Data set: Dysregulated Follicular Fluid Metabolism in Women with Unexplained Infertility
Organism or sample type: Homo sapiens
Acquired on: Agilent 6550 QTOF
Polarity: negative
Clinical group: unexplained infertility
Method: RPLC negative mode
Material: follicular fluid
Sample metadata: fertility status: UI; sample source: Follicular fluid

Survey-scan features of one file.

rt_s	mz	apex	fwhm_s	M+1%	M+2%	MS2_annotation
595	703.2939	6.6e3	18	38	-
595	411.3483	5.9e3	14	-	-
595	345.2432	5.0e3	22	-	-
595	321.2117	4.6e3	27	-	-
598	671.2700	4.7e5	19	32	33
598	445.3334	1.3e5	22	27	-
598	537.4169	1.3e5	22	32	-
598	441.3946	3.5e4	19	26	-
598	160.8418	2.5e4	36	-	-
598	162.8387	2.4e4	36	-	-
598	572.3504	2.3e4	28	31	35
598	535.3972	1.9e4	40	33	-
598	544.3501	1.7e4	22	29	35
598	511.3983	1.7e4	31	30	-
598	681.2968	1.4e4	19	35	-
598	522.3567	1.2e4	28	33	-
598	533.3841	1.1e4	45	-	-
598	423.3477	1.0e4	24	28	-
598	479.3713	8.5e3	22	-	-
598	513.4140	7.8e3	22	-	-
598	164.8359	7.3e3	56	-	-
598	427.3766	4.3e3	14	-	-
603	539.4325	1.6e5	20	31	7
603	447.3486	6.1e4	24	29	-
603	653.3025	5.6e4	24	32	8
603	517.3902	4.9e4	31	35	-
603	491.3744	3.8e4	33	30	-
603	425.3634	2.2e4	24	28	-
603	435.3469	1.3e4	24	30	-
603	397.3676	1.0e4	20	-	-
603	561.4118	9.9e3	17	-	-
603	515.3738	8.3e3	31	35	-
603	421.3669	7.7e3	20	-	-
603	409.3677	5.8e3	20	-	-
603	471.3423	5.6e3	28	-	-
603	457.3430	5.0e3	28	-	-
607	493.3896	4.9e4	24	28	-
607	473.3632	4.8e4	21	30	-
607	519.4052	4.6e4	28	31	-
607	449.3626	4.2e4	20	24	-
607	586.3635	2.1e4	12	32	32
607	612.3804	2.0e4	21	36	40
607	536.3757	1.1e4	12	-	-
607	609.4716	9.4e3	35	36	-
607	562.3913	8.8e3	16	-	-
607	563.4261	8.3e3	28	-	-
607	611.4876	8.2e3	21	34	-
607	607.4564	7.6e3	28	39	-
607	596.3884	6.6e3	20	-	-
607	437.3616	5.5e3	49	-	-
610	591.4635	8.2e4	22	32	-
610	567.4629	3.6e4	22	35	-
610	495.4039	2.9e4	21	31	-
610	545.4208	2.5e4	22	36	-
610	565.4465	1.9e4	27	37	-
610	475.3774	1.8e4	13	29	-
610	589.4466	1.8e4	27	38	-
610	411.3834	1.5e4	16	-	-
610	451.3772	8.3e3	16	-	-
610	423.3819	6.3e3	16	-	-
610	613.4434	4.6e3	28	-	-
610	543.4028	4.6e3	22	-	-
610	587.4306	4.3e3	22	-	-
615	593.4797	2.5e5	24	34	-
615	521.4209	5.0e4	22	34	19
615	473.2831	3.5e4	24	29	-
615	569.4764	1.3e4	43	-	-
615	605.4753	4.9e3	20	-	-
619	595.4945	2.2e5	26	34	7
619	501.3946	2.0e4	24	32	-
619	503.4089	1.4e4	26	32	-
619	547.4348	1.3e4	29	36	-
619	615.4598	1.2e4	24	-	-
619	617.4744	1.2e4	26	38	-
625	573.4526	5.0e4	34	39	-
625	571.4361	7.9e3	26	-	-
625	605.4062	4.5e3	27	38	-
631	549.4516	2.3e4	34	35	-
636	575.4684	5.9e4	34	35	-
636	529.4253	1.4e4	25	39	-
636	896.5866	1.3e4	21	44	39
641	577.4827	4.9e4	25	38	27
641	551.4673	3.6e4	25	30	13
641	734.5344	2.4e4	19	-	-
641	707.4898	1.6e4	25	38	-
641	531.4403	1.3e4	19	36	-
641	579.3906	1.1e4	25	36	-
641	570.4786	5.8e3	39	-	-
641	666.0583	5.5e3	79	-	-
641	626.4289	5.2e3	23	42	-
641	657.4941	4.2e3	25	-	-
646	557.4585	4.0e5	17	37	-
646	735.5235	2.9e5	17	42	-
646	559.4729	2.0e5	17	30	-
646	709.5064	1.3e5	17	35	36
646	685.5292	4.8e4	17	37	-
646	465.3043	4.1e4	22	27	8
646	659.5128	2.8e4	17	39	-
646	635.5239	1.2e4	17	-	-
646	609.5070	1.2e4	17	-	-
646	533.4563	9.7e3	17	-	-
646	671.4986	8.1e3	17	43	-
646	505.3352	7.8e3	22	-	-
646	645.4857	7.8e3	17	-	-
646	761.5343	7.3e3	20	-	-
646	535.4714	7.2e3	22	-	-
650	737.5377	6.1e5	24	46	39
650	571.4978	1.2e5	17	-	-
650	687.5452	9.9e4	24	37	9
650	723.5218	5.3e4	20	51	34
650	714.5086	3.3e4	20	36	28	C39H74NO8P [M-H]-
650	611.5247	3.3e4	22	37	-
650	762.5121	2.0e4	15	-	-
650	647.5005	2.0e4	17	45	39
650	673.5202	1.6e4	22	45	-
650	562.4905	1.5e4	17	46	-
650	637.5385	1.2e4	17	38	-
650	537.4870	8.4e3	15	-	-
650	495.3149	4.3e3	20	-	-
654	764.5232	2.8e4	24	-	-
654	763.5470	2.4e4	28	-	-
654	509.3311	1.7e4	19	31	-
654	698.5120	1.2e4	23	47	-
654	814.5169	1.1e4	19	47	-
654	778.5162	1.0e4	17	-	-
658	599.5293	9.9e4	19	37	33
658	749.5371	4.1e4	23	-	-
658	722.5150	2.8e4	23	-	-
658	807.5067	9.4e3	19	-	-
658	719.5100	5.9e3	15	-	-
658	808.5206	5.8e3	29	-	-
661	833.5211	1.6e5	19	45	-
661	745.5203	1.4e5	15	57	-
661	857.5206	1.0e5	19	44	-
661	766.5394	6.1e4	24	47	-
661	721.5172	2.1e4	19	-	-
661	771.5239	1.5e4	19	69	-
661	842.6271	1.1e4	19	55	-
661	881.5193	9.9e3	19	45	-
661	700.5253	6.3e3	28	58	-
665	816.5341	1.9e5	31	45	-
665	835.5353	1.1e5	23	40	11
665	859.5352	1.0e5	24	45	-
665	742.5407	9.7e4	27	40	19
665	844.6425	7.7e4	15	49	-
665	818.6251	7.2e4	19	43	39
665	883.5354	4.2e4	24	47	-
665	840.5330	3.8e4	27	49	-
665	826.5609	3.7e4	27	51	-
665	750.5427	3.6e4	23	53	-
665	729.5233	3.4e4	20	50	54
665	680.5751	2.3e4	20	43	-
665	653.4905	2.0e4	20	45	-
665	627.5598	1.8e4	20	55	48
665	726.5430	1.5e4	16	-	-
665	774.5426	1.3e4	24	50	92
665	727.5117	1.2e4	27	-	-
665	773.5374	9.9e3	23	-	-
665	654.5591	9.7e3	15	-	-
665	627.4774	7.8e3	15	-	-
665	651.4756	7.5e3	19	38	-
665	753.5351	7.2e3	37	-	-
669	792.5349	6.3e5	32	45	48
669	802.5616	1.4e5	28	42	29	C43H81NO10P-
669	682.5917	1.2e5	20	41	-
669	847.6560	3.9e4	20	-	-
669	656.5725	3.2e4	13	38	38
669	832.6390	2.0e4	15	63	48
669	655.5031	1.8e4	16	-	-
669	850.5601	1.1e4	23	41	-
669	629.4902	1.1e4	16	-	-
669	871.5392	7.7e3	15	-	-
669	657.5117	7.1e3	16	-	-
669	705.5189	6.3e3	23	53	46
669	810.5316	6.3e3	23	45	-
669	850.4929	5.9e3	31	51	73
669	864.6587	4.7e3	15	54	-
669	631.4916	4.2e3	28	-	-
673	885.5534	7.4e5	28	53	-
673	861.5529	4.1e5	28	45	26
673	818.5467	2.5e5	32	44	-
673	842.5446	4.3e4	28	45	-
673	768.5481	2.8e4	32	-	-
673	670.5909	2.2e4	16	43	37
673	909.5505	1.5e4	32	54	-	C49H83O13P [M-H]-
673	852.5742	8.4e3	32	50	-
673	800.5392	8.0e3	36	54	-
673	570.5380	5.2e3	21	-	-
673	696.6047	4.7e3	16	48	-
677	684.6043	1.1e5	17	37	31
677	828.5752	5.1e4	28	43	-
677	765.5650	1.6e4	31	-	-
677	778.5538	1.3e4	28	44	-
677	788.5452	7.7e3	21	51	-
677	698.6187	7.7e3	17	48	-
677	784.5500	4.3e3	21	57	-
681	911.5633	1.5e4	28	49	-	PI 40:5, C49H85O13P [M-H]-
681	806.5585	1.2e4	35	-	-
686	844.5636	8.8e4	32	50	-
686	830.5905	6.1e4	28	47	21
686	854.5901	1.6e4	32	55	-
686	868.5629	1.1e4	32	59	-
686	913.5785	8.0e3	32	50	-
686	780.5633	6.6e3	27	47	41
686	867.6335	4.6e3	16	71	-
689	820.5642	3.4e5	32	44	39
689	846.5778	8.6e4	38	-	-
689	834.7068	2.8e4	16	51	-
689	770.5677	2.5e4	32	41	17	PE 38:2, C43H82NO8P [M-H]-
689	836.7186	2.2e4	20	43	-
689	856.6051	1.3e4	32	49	29
689	870.5738	1.2e4	32	-	-
689	843.6135	5.8e3	30	-	-
689	810.7085	5.6e3	20	-	-
689	829.6399	4.6e3	28	-	-
693	848.5830	3.1e4	19	-	-
693	793.5959	1.9e4	27	-	-
693	838.7325	1.1e4	15	47	-
693	872.5854	7.0e3	25	58	-
693	855.6571	5.8e3	40	-	-
696	819.6149	3.5e4	45	-	-
700	944.8201	2.1e4	17	-	-
700	946.8300	1.7e4	17	57	-
700	918.8034	9.4e3	17	-	-
704	845.6303	5.4e4	45	61	-
713	833.6282	1.3e4	72	50	-
716	857.6745	6.7e3	80	53	-
716	938.9367	4.6e3	56	-	-
716	888.9401	4.3e3	56	-	-
720	988.9334	4.4e3	53	-	-
722	988.7738	5.8e3	21	68	47
734	847.6472	1.5e5	80	47	-
734	822.6278	2.2e4	53	81	35
734	797.6532	1.1e4	72	49	-
739	821.6276	4.8e4	72	-	-
739	771.6370	4.6e3	73	54	-
749	835.6447	2.4e4	72	45	37
749	799.6678	6.1e3	74	-	-
757	849.6568	1.1e5	79	41	29
757	905.6044	1.2e4	70	51	-
757	511.0055	5.0e3	294	-	-
757	879.5851	4.8e3	67	48	71
757	617.0114	4.4e3	301	-	-
757	695.0133	4.4e3	299	-	-
757	719.0162	4.2e3	301	-	-
761	390.9977	7.1e3	285	-	-
761	437.0029	6.0e3	294	-	-
761	406.9998	5.8e3	292	-	-
761	445.0033	5.1e3	292	-	-
761	543.0073	5.1e3	292	-	-
761	637.0125	5.1e3	294	-	-
761	607.0113	4.9e3	294	-	-
761	515.0081	4.8e3	294	-	-
761	655.0128	4.8e3	301	-	-
761	579.0111	4.8e3	299	-	-
761	639.0117	4.7e3	298	-	-
761	585.0099	4.6e3	294	-	-
761	651.0161	4.6e3	292	-	-
761	611.0123	4.5e3	301	-	-
761	621.0123	4.5e3	292	-	-
761	591.0102	4.5e3	301	-	-
761	517.0055	4.5e3	299	-	-
761	599.0100	4.5e3	294	-	-
761	609.0126	4.3e3	301	-	-
764	495.0062	5.3e3	294	-	-
764	471.0037	5.3e3	289	-	-
764	465.0044	5.1e3	292	-	-
764	509.0043	4.9e3	299	-	-
764	531.0033	4.9e3	307	-	-
764	503.0046	4.8e3	294	-	-
764	573.0091	4.7e3	301	-	-
764	625.0122	4.6e3	301	-	-
764	661.0145	4.6e3	294	-	-
764	663.0142	4.4e3	299	-	-
764	863.6691	4.2e3	85	57	-
769	455.0035	6.0e3	294	-	-
769	619.0126	5.1e3	301	-	-
769	565.0105	4.9e3	294	-	-
769	477.0054	4.9e3	289	-	-
769	645.0122	4.6e3	305	-	-
769	561.0094	4.4e3	305	-	-
769	577.0110	4.3e3	301	-	-
769	657.0136	4.2e3	301	-	-
773	907.6129	1.6e4	74	50	61
773	473.2824	7.5e3	267	33	-
773	322.9976	7.0e3	275	-	-
773	392.9974	6.3e3	279	-	-
773	396.9988	5.9e3	301	-	-
773	346.9980	5.4e3	292	-	-
773	487.0062	5.4e3	294	-	-
773	507.0049	5.2e3	292	-	-
773	551.0096	5.1e3	292	-	-
773	485.0040	5.0e3	294	-	-
773	328.9943	5.0e3	285	-	-
773	643.0137	4.5e3	298	-	-
773	687.0157	4.2e3	301	-	-
774	264.9920	7.4e3	294	-	-
774	302.9910	6.7e3	299	-	-
774	378.9967	6.3e3	294	-	-
774	408.9985	6.0e3	296	-	-
774	366.9963	5.9e3	305	-	-
774	475.0026	5.7e3	298	-	-
774	605.0099	5.0e3	294	-	-
774	623.0114	4.9e3	294	-	-
774	597.0118	4.7e3	294	-	-
774	559.0096	4.5e3	305	-	-
774	701.0179	4.4e3	294	-	-
774	675.0153	4.4e3	294	-	-
774	673.0147	4.4e3	294	-	-
774	635.0133	4.2e3	301	-	-
778	965.5694	5.9e3	71	51	81
778	435.0002	5.7e3	294	-	-
778	402.9998	5.0e3	292	-	-
778	583.0114	4.9e3	292	-	-
778	589.0100	4.9e3	292	-	-
778	555.0080	4.8e3	305	-	-
778	567.0082	4.7e3	292	-	-
778	575.0098	4.6e3	305	-	-
783	318.9954	6.3e3	288	-	-
783	410.9994	5.5e3	294	-	-
787	330.9929	5.8e3	100	-	-
787	595.0097	5.0e3	305	-	-
787	270.9817	4.7e3	122	-	-
787	521.0063	4.7e3	294	-	-
787	593.0110	4.4e3	301	-	-
792	453.0017	5.4e3	292	-	-
792	469.0041	5.4e3	292	-	-
792	529.0070	5.1e3	292	-	-
792	459.0026	4.9e3	292	-	-
792	519.0079	4.9e3	294	-	-
796	280.9919	6.3e3	83	-	-
796	415.0006	5.5e3	305	-	-
796	244.9847	5.3e3	75	-	-
796	501.0062	5.3e3	289	-	-
796	615.0121	5.1e3	293	-	-
796	549.0072	5.1e3	301	-	-
796	525.0051	4.8e3	296	-	-
796	679.0153	4.4e3	301	-	-
796	541.0061	4.4e3	294	-	-
796	693.0166	4.2e3	305	-	-
800	286.9946	6.7e3	289	-	-
800	467.0026	5.6e3	301	-	-
800	457.0026	5.2e3	294	-	-
803	290.9875	5.7e3	77	-	-
803	270.9892	4.6e3	72	-	-
803	627.0139	4.5e3	305	-	-
803	613.0116	4.5e3	305	-	-
804	338.9993	5.9e3	127	-	-
804	447.0028	5.1e3	301	-	-
808	354.9970	6.8e3	292	-	-
808	336.9968	6.0e3	292	-	-
808	433.0036	5.8e3	292	-	-
808	505.0043	5.6e3	294	-	-
808	413.0020	5.6e3	299	-	-
808	461.0030	5.1e3	304	-	-
808	231.0036	4.2e3	98	-	-
811	479.0051	4.9e3	299	-	-
811	291.0050	4.2e3	77	-	-
812	441.0003	5.9e3	288	-	-
812	539.0064	4.6e3	301	-	-
813	523.0047	5.3e3	292	-	-
813	421.0033	4.9e3	294	-	-
813	499.0048	4.7e3	299	-	-
814	296.9974	5.7e3	301	-	-
814	439.0028	5.6e3	301	-	-
814	377.0847	5.5e3	256	-	-
814	394.9994	5.4e3	289	-	-
814	557.0087	4.5e3	298	-	-
817	384.9990	5.2e3	304	-	-
821	399.0000	6.0e3	299	-	-
821	268.9936	5.0e3	154	-	-
821	689.0156	4.2e3	301	-	-
825	334.9960	5.8e3	292	-	-
825	818.5441	5.7e3	235	-	-
826	246.9979	5.4e3	299	-	-
826	425.0013	5.1e3	299	-	-
828	793.5356	6.2e3	248	-	-
828	489.0037	5.2e3	292	-	-
828	290.9939	5.2e3	33	-	-
828	320.9945	5.1e3	267	-	-
828	537.0083	5.1e3	301	-	-
828	681.0123	4.2e3	305	-	-
832	314.9937	5.8e3	293	-	-
832	306.9963	5.8e3	199	-	-
832	533.0087	5.4e3	294	-	-
832	629.0131	4.5e3	292	-	-
835	491.0023	5.3e3	296	-	-
835	671.0134	4.2e3	301	-	-
835	270.9895	4.2e3	29	-	-
835	721.0181	4.2e3	294	-	-
840	600.5320	8.8e3	256	-	-
840	572.5007	8.7e3	260	-	-
840	601.5275	7.9e3	260	-	-
840	284.9969	5.3e3	299	-	-
840	283.0002	5.0e3	164	-	-
840	649.0136	4.2e3	294	-	-
844	792.5321	1.3e4	254	-	-
844	463.0046	5.3e3	305	-	-
844	294.9933	4.6e3	294	-	-
847	240.9920	5.6e3	273	-	-
